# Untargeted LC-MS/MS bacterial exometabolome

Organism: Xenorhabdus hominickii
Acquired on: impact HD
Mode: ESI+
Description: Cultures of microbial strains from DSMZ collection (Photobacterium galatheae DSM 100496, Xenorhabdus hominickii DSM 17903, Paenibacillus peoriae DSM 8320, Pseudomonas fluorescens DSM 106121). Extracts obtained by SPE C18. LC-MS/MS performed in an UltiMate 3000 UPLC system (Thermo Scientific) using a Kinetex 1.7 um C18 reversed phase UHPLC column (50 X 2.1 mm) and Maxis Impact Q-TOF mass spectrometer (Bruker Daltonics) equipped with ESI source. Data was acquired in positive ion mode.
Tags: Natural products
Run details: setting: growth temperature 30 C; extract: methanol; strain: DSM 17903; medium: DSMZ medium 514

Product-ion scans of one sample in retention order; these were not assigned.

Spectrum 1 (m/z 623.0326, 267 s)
# Mass	rel. int.
289.929	5
331.940	6
351.947	8
353.944	4
393.961	17
395.957	4
413.969	11
415.966	13
455.983	16
457.978	7
475.989	19
477.983	29
540.004	81
541.007	7
558.013	29
559.020	4
623.032	100

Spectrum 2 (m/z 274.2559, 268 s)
# Mass	rel. int.
84.034	6
88.028	9
98.932	9
99.941	4
105.027	7
106.046	13
116.946	14
134.961	9
152.975	6
176.961	8
194.975	4
256.246	19
274.256	100

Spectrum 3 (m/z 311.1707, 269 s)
# Mass	rel. int.
74.881	13
111.004	21
133.063	8
149.024	11
152.913	13
153.021	32
154.912	8
163.082	11
170.924	12
172.921	9
188.940	26
190.935	23
191.078	23
194.974	7
206.952	16
209.091	100
210.097	8
237.088	12

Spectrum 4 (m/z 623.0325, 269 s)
# Mass	rel. int.
289.926	7
329.946	4
331.941	9
351.948	7
353.944	5
393.961	21
413.969	13
415.963	13
455.981	15
457.980	5
475.988	25
477.984	33
478.988	4
540.003	87
541.006	11
558.013	34
559.016	5
623.032	100

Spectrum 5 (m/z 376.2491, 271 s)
# Mass	rel. int.
125.032	3
126.016	2
208.119	5
209.104	17
210.105	2
218.104	7
219.088	2
274.175	1
275.157	8
276.161	1
292.185	30
293.171	15
294.176	2
302.171	28
303.175	5
343.211	1
358.237	3
376.249	100

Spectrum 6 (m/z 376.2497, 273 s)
# Mass	rel. int.
125.032	3
126.019	2
133.065	1
208.118	4
209.103	20
210.106	3
218.105	8
219.088	2
275.155	10
276.163	3
292.185	32
292.969	1
293.170	18
294.175	3
302.170	31
303.174	4
358.238	4
376.249	100

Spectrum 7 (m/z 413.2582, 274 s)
# Mass	rel. int.
104.944	6
107.005	6
213.042	5
215.959	7
274.955	9
292.941	5
292.970	21
336.110	10
354.218	9
355.209	5
413.257	100

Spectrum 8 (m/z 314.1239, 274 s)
# Mass	rel. int.
95.042	5
98.931	20
104.992	13
109.061	5
116.946	7
133.063	6
134.959	9
141.093	5
149.026	39
152.975	10
176.962	8
184.083	5
194.975	21
212.080	11
212.986	13
268.077	100
269.079	19
286.089	6

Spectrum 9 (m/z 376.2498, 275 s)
# Mass	rel. int.
78.971	2
109.061	3
125.034	2
126.016	4
191.093	3
208.120	6
209.103	18
210.107	6
218.105	12
219.104	3
275.157	9
292.185	30
293.171	13
294.179	3
302.172	28
303.174	7
358.238	2
376.249	100

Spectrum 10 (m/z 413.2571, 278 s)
# Mass	rel. int.
84.982	4
107.042	13
119.046	100
120.048	5
133.027	9
135.044	13
197.070	6
197.945	5
215.961	4
273.097	4
274.956	7
292.972	9
337.094	6
411.241	4
413.254	28

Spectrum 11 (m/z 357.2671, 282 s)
# Mass	rel. int.
95.041	37
105.027	38
107.043	52
109.060	45
119.046	47
121.062	53
133.064	60
135.080	75
147.083	79
149.098	49
161.100	100
175.118	62
189.135	33
195.110	28
201.137	53
215.157	47
247.147	28
357.268	77

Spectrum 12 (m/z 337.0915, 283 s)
# Mass	rel. int.
98.931	8
101.907	21
116.945	7
119.920	12
133.064	6
155.949	17
157.000	7
179.072	7
179.937	14
194.969	10
197.948	41
198.950	10
215.959	100
216.966	7
292.965	28
335.156	7
335.203	8
337.092	55

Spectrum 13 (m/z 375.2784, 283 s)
# Mass	rel. int.
95.041	29
107.043	22
121.061	25
133.065	30
135.078	33
147.082	35
149.099	40
159.085	20
161.101	29
163.116	19
175.118	27
193.096	16
195.110	28
201.137	21
215.155	35
275.182	24
357.269	100
358.270	21

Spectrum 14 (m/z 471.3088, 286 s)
# Mass	rel. int.
78.972	100
79.975	3
80.968	8
133.063	4
135.079	7
147.083	5
149.097	4
163.115	3
195.111	6
201.138	5
275.182	4
357.268	51
358.276	7
415.274	13
416.277	4
433.282	4
449.253	4

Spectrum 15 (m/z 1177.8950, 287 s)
# Mass	rel. int.
339.255	5
357.267	100
358.271	26
359.273	4
375.279	19
376.283	4
785.597	9
786.599	5

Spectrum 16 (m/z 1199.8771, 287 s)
# Mass	rel. int.
413.258	15
414.262	4
415.273	100
416.276	24
417.280	5
433.286	26
434.288	7
807.578	16
808.581	8

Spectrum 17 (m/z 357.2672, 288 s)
# Mass	rel. int.
95.041	52
105.027	58
107.044	74
109.059	49
119.046	58
121.062	75
133.065	76
135.080	84
147.082	98
149.098	77
159.084	41
161.101	72
175.117	45
201.137	43
215.155	85
221.131	43
247.149	52
357.267	100

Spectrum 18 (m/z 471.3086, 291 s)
# Mass	rel. int.
78.973	100
79.978	5
80.898	5
121.063	6
161.101	8
195.109	6
222.939	7
243.188	6
275.180	5
307.095	5
355.257	7
357.268	35
358.272	12
415.271	14
435.244	5
436.248	5
437.261	10
471.306	6

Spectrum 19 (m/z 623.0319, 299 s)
# Mass	rel. int.
269.917	4
287.930	5
289.924	5
331.941	11
351.948	5
373.954	4
393.962	17
413.968	10
415.965	15
455.981	18
475.987	21
477.984	34
478.985	4
540.003	86
541.005	12
558.013	37
559.017	5
623.031	100

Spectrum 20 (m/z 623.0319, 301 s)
# Mass	rel. int.
269.917	4
287.930	5
289.927	4
331.941	7
351.947	10
353.947	5
393.960	15
413.968	11
415.962	9
455.981	20
457.978	5
475.988	18
477.987	34
540.003	86
541.004	10
558.014	29
559.018	4
623.032	100

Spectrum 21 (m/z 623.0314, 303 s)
# Mass	rel. int.
287.932	4
289.927	6
331.939	8
333.935	4
351.946	7
353.946	4
393.962	17
413.966	13
415.964	12
455.981	13
457.977	8
475.987	21
477.985	34
478.981	5
540.003	84
541.007	10
558.013	33
623.032	100

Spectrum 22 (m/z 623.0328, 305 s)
# Mass	rel. int.
269.918	4
289.925	5
331.941	9
351.949	4
353.943	4
393.960	11
413.966	11
415.965	11
455.978	11
457.977	5
475.989	15
477.982	30
478.987	4
540.003	81
541.006	10
558.013	25
623.033	100

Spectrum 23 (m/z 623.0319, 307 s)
# Mass	rel. int.
269.917	4
291.922	5
329.945	4
331.939	9
351.947	9
373.956	4
393.960	18
395.957	4
413.969	12
415.965	15
455.980	15
457.976	6
475.988	20
477.984	31
540.003	82
541.006	8
558.015	27
623.031	100

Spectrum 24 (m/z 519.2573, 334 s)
# Mass	rel. int.
128.915	2
179.040	2
517.370	18
519.258	100

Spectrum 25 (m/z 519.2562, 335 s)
# Mass	rel. int.
104.948	1
186.965	2
214.942	2
277.132	1
459.226	2
517.367	11
519.259	100

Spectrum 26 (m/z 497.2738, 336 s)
# Mass	rel. int.
441.209	16
442.220	10
497.273	100

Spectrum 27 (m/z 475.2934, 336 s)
# Mass	rel. int.
104.949	4
134.965	5
183.002	4
251.026	67
307.094	100
308.097	28
309.094	6
315.183	5
363.158	74
364.167	12
419.225	8
420.239	4
473.338	29

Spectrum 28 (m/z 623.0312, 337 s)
# Mass	rel. int.
287.928	4
289.925	7
329.946	4
331.939	9
351.946	8
353.945	7
393.961	20
413.966	14
415.964	14
455.981	17
475.988	22
477.985	38
478.988	4
540.003	88
541.004	12
558.013	33
623.031	100

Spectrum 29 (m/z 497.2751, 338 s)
# Mass	rel. int.
196.042	3
237.088	3
441.210	18
442.214	6
497.275	100

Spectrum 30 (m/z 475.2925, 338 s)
# Mass	rel. int.
104.948	5
251.026	93
252.029	20
269.035	9
307.094	100
308.099	11
325.104	8
363.161	73
364.164	20
381.166	7
419.232	4
473.340	42

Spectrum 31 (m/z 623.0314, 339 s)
# Mass	rel. int.
287.930	5
289.922	5
291.922	4
331.940	9
351.947	6
353.944	4
393.961	19
413.971	10
415.966	10
455.982	14
457.975	4
475.989	19
477.983	34
540.003	90
541.002	9
558.014	32
559.014	6
623.031	100

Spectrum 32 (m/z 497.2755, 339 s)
# Mass	rel. int.
104.949	7
186.965	5
441.210	35
442.215	7
443.216	3
497.274	100

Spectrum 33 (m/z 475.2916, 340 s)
# Mass	rel. int.
251.025	79
252.030	9
307.093	100
308.098	16
325.101	4
363.160	90
364.166	20
419.225	7
473.340	17

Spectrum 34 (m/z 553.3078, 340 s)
# Mass	rel. int.
251.027	20
307.094	58
308.094	7
363.160	100
364.163	21
365.163	4
419.227	30
420.235	6
475.295	6
550.625	20
551.368	3
551.634	12

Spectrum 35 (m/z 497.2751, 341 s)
# Mass	rel. int.
80.900	1
104.951	2
229.131	1
253.040	2
385.148	4
441.208	23
442.212	8
443.214	2
495.256	2
497.275	100

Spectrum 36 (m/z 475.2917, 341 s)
# Mass	rel. int.
251.027	70
252.029	10
307.093	100
308.100	15
325.105	4
363.161	77
364.164	18
419.226	7

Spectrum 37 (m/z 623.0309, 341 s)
# Mass	rel. int.
269.917	4
289.927	5
331.939	10
351.950	5
353.943	4
393.962	15
395.957	4
413.967	9
415.966	9
455.979	14
457.972	5
475.985	17
477.985	29
494.000	4
540.003	77
541.003	8
558.014	23
623.032	100

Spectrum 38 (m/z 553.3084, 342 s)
# Mass	rel. int.
251.027	21
307.094	48
308.097	10
363.160	100
364.165	28
419.226	29
420.231	9
475.289	6
550.629	17
551.635	7

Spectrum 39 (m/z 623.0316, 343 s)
# Mass	rel. int.
289.926	6
331.939	6
351.946	6
353.944	5
393.961	16
413.967	11
415.966	11
455.980	10
475.989	17
477.983	32
540.003	71
541.005	9
558.014	26
559.014	4
623.031	100

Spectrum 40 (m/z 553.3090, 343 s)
# Mass	rel. int.
228.959	5
251.025	13
307.094	50
308.100	7
363.162	100
364.164	21
381.181	4
419.228	26
420.232	8
475.293	8
550.625	19
551.627	9

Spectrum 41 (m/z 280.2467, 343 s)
# Mass	rel. int.
81.022	64
91.011	49
95.040	41
97.032	42
105.025	51
109.059	65
117.029	40
121.060	51
152.973	36
179.056	44
180.060	36
191.060	100
205.067	34
218.081	32

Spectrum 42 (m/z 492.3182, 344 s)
# Mass	rel. int.
128.914	9
134.968	4
186.968	6
227.103	4
251.026	20
307.093	52
308.100	7
363.163	100
364.163	24
419.227	32
420.230	7
441.206	6

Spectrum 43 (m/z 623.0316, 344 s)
# Mass	rel. int.
269.920	4
287.933	4
289.926	6
331.943	6
351.948	6
393.962	16
411.970	4
413.969	14
415.964	11
455.980	15
457.979	4
475.987	20
477.983	31
478.987	4
540.004	80
541.004	11
558.014	24
623.032	100

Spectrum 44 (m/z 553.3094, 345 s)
# Mass	rel. int.
228.959	4
251.026	18
307.093	43
308.101	5
309.098	3
363.160	100
364.165	20
419.226	18
420.229	5
475.288	6
550.627	34
551.626	12

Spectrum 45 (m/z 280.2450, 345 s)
# Mass	rel. int.
81.022	56
91.010	80
105.028	64
109.059	53
129.029	57
179.058	46
194.977	53
218.096	47
233.112	72
278.173	100

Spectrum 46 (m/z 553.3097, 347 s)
# Mass	rel. int.
104.952	5
128.913	4
186.967	3
209.055	3
228.961	8
251.025	25
299.334	3
304.956	5
307.095	54
308.094	8
363.160	100
364.165	12
381.176	3
419.225	23
420.228	7
550.630	40
551.276	3
551.624	23

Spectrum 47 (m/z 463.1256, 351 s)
# Mass	rel. int.
123.003	6
167.023	8
207.008	10
223.041	39
225.021	75
226.019	20
227.016	12
266.978	5
283.009	13
284.994	9
297.066	8
299.045	100
300.043	15
301.047	9
356.063	6
359.019	7

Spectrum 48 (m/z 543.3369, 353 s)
# Mass	rel. int.
64.927	6
221.086	5
228.959	11
268.983	8
321.167	8
407.230	100
408.234	26
487.276	8
543.339	60

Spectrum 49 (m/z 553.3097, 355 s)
# Mass	rel. int.
128.916	7
228.959	10
251.029	20
307.098	27
363.162	43
364.161	11
419.228	10
474.286	6
550.627	100
551.631	57

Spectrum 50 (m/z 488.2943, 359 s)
# Mass	rel. int.
104.951	2
186.967	4
331.202	2
353.255	2
363.163	2
407.231	6
408.235	3
413.267	2
430.293	2
432.228	8
434.232	2
488.295	100

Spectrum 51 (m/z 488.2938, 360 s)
# Mass	rel. int.
104.949	4
123.003	3
172.952	3
184.868	3
186.967	5
307.092	3
363.157	3
407.233	15
432.229	8
433.230	6
488.294	100

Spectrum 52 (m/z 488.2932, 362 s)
# Mass	rel. int.
104.949	10
119.044	4
160.988	4
184.861	7
186.966	6
251.026	6
266.878	5
363.157	4
407.237	6
432.231	16
433.230	5
434.242	9
488.293	100

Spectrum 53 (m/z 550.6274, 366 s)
# Mass	rel. int.
123.002	3
184.861	4
251.104	3
266.872	4
293.165	4
298.334	3
307.094	9
363.161	17
364.168	3
419.221	3
420.242	3
475.333	3
550.626	100

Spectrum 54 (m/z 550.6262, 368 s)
# Mass	rel. int.
104.951	5
123.003	3
128.915	2
184.865	4
185.860	3
244.823	3
251.029	2
266.869	3
298.331	2
307.093	7
346.772	3
363.161	10
364.166	5
419.227	4
463.237	2
550.626	100

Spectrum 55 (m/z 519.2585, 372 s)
# Mass	rel. int.
104.949	4
128.914	2
184.861	3
185.869	3
186.965	4
221.091	3
251.107	2
273.128	2
516.374	2
517.307	3
517.385	4
519.258	100

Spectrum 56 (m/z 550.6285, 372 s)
# Mass	rel. int.
104.950	5
184.862	4
223.038	6
225.018	5
242.833	6
251.031	3
251.143	3
266.869	3
284.988	5
299.048	7
307.096	4
346.788	2
355.056	9
356.062	3
363.163	14
371.085	3
419.224	4
550.627	100

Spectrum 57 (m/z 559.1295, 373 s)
# Mass	rel. int.
184.860	4
223.041	7
225.018	6
226.025	3
228.959	6
266.868	3
284.992	3
286.994	3
299.047	5
300.053	5
301.045	7
301.199	3
356.059	7
357.059	6
359.014	2
359.054	3
519.256	2
559.129	100

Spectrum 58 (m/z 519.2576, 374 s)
# Mass	rel. int.
165.058	2
167.025	4
179.040	2
184.861	11
299.039	4
301.051	3
301.199	2
517.384	6
519.258	100

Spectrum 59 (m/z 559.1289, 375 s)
# Mass	rel. int.
181.058	4
184.862	4
223.040	13
224.040	5
225.019	3
225.038	4
227.020	3
228.962	6
284.994	3
285.990	6
286.987	3
299.044	5
300.051	4
301.040	10
301.193	8
302.044	4
357.056	10
559.129	100

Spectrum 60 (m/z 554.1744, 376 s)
# Mass	rel. int.
184.863	17
223.039	100
225.020	69
226.024	20
284.992	52
299.045	77
300.046	21
301.047	16
301.194	16
303.005	17
355.059	87
356.056	24
357.056	25
363.161	31
371.090	13
373.065	17
551.630	71
552.638	19

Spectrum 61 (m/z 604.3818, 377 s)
# Mass	rel. int.
109.059	1
128.916	1
184.859	1
186.968	1
337.088	1
474.246	1
492.256	1
519.258	4
520.262	1
546.305	1
547.322	1
548.318	7
549.323	1
550.328	1
602.368	14
604.383	100

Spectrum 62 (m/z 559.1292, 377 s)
# Mass	rel. int.
184.861	9
186.969	4
223.038	5
225.019	7
228.019	3
228.960	6
244.929	4
286.000	3
299.045	4
301.044	5
301.197	9
337.092	4
356.060	7
357.062	7
359.050	5
557.373	4
557.413	3
559.129	100

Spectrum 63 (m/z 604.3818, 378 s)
# Mass	rel. int.
132.953	1
184.861	2
519.255	2
520.260	2
546.299	2
547.302	1
548.316	7
549.320	3
601.417	1
602.366	22
604.382	100

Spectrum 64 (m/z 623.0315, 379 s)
# Mass	rel. int.
184.860	5
289.926	4
331.936	8
353.944	6
373.951	5
393.958	12
413.968	17
415.965	11
455.979	12
475.987	20
477.983	37
540.003	98
541.012	12
558.014	26
559.019	5
621.363	14
623.032	100

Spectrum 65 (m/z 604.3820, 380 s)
# Mass	rel. int.
184.862	2
519.263	7
520.261	3
546.302	4
547.307	2
548.317	8
549.324	1
602.366	44
604.381	100

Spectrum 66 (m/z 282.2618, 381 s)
# Mass	rel. int.
71.031	70
83.038	73
88.029	54
93.022	62
95.039	84
102.047	95
109.060	74
116.067	100
118.932	54
144.103	56
172.138	57

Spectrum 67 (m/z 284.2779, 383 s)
# Mass	rel. int.
83.036	6
85.053	7
88.029	26
116.069	7
202.042	5
282.280	7
284.277	100

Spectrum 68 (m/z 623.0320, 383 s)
# Mass	rel. int.
289.929	4
331.939	6
351.943	4
353.941	6
393.963	12
413.972	12
415.962	7
455.978	12
457.977	4
475.988	14
477.986	32
540.002	74
541.004	8
558.015	22
559.020	4
619.400	4
620.404	4
623.033	100

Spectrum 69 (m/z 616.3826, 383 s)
# Mass	rel. int.
184.862	1
186.966	1
228.961	1
242.825	1
244.109	1
269.847	1
337.091	1
504.252	1
535.323	9
536.321	2
537.329	1
540.014	1
560.317	8
561.319	3
562.326	1
613.462	1
614.419	1
616.382	100

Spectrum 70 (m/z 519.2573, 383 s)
# Mass	rel. int.
127.036	3
162.874	3
184.861	3
242.096	2
337.093	3
341.220	2
358.150	2
381.288	3
399.182	2
481.239	2
517.285	3
517.370	2
517.410	3
519.259	100

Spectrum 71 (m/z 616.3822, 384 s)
# Mass	rel. int.
128.915	1
137.019	1
228.959	1
266.873	1
318.120	1
336.132	1
337.094	1
486.236	2
504.257	1
535.320	11
536.319	2
539.998	2
559.126	1
560.315	7
561.317	2
562.331	2
563.334	1
616.382	100

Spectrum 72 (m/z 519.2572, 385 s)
# Mass	rel. int.
128.913	3
184.860	5
216.941	2
225.074	2
297.116	3
311.958	2
342.295	2
381.287	5
399.170	2
517.291	2
517.376	4
519.258	100

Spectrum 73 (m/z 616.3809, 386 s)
# Mass	rel. int.
97.019	1
123.000	1
156.917	2
184.861	5
226.855	1
228.962	1
242.826	2
284.795	1
337.090	1
477.983	1
535.323	12
536.325	3
539.999	2
556.425	1
560.318	8
561.321	3
562.327	3
616.382	100

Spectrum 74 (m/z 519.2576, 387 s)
# Mass	rel. int.
184.861	9
196.968	2
337.091	2
381.288	4
517.379	3
519.259	100
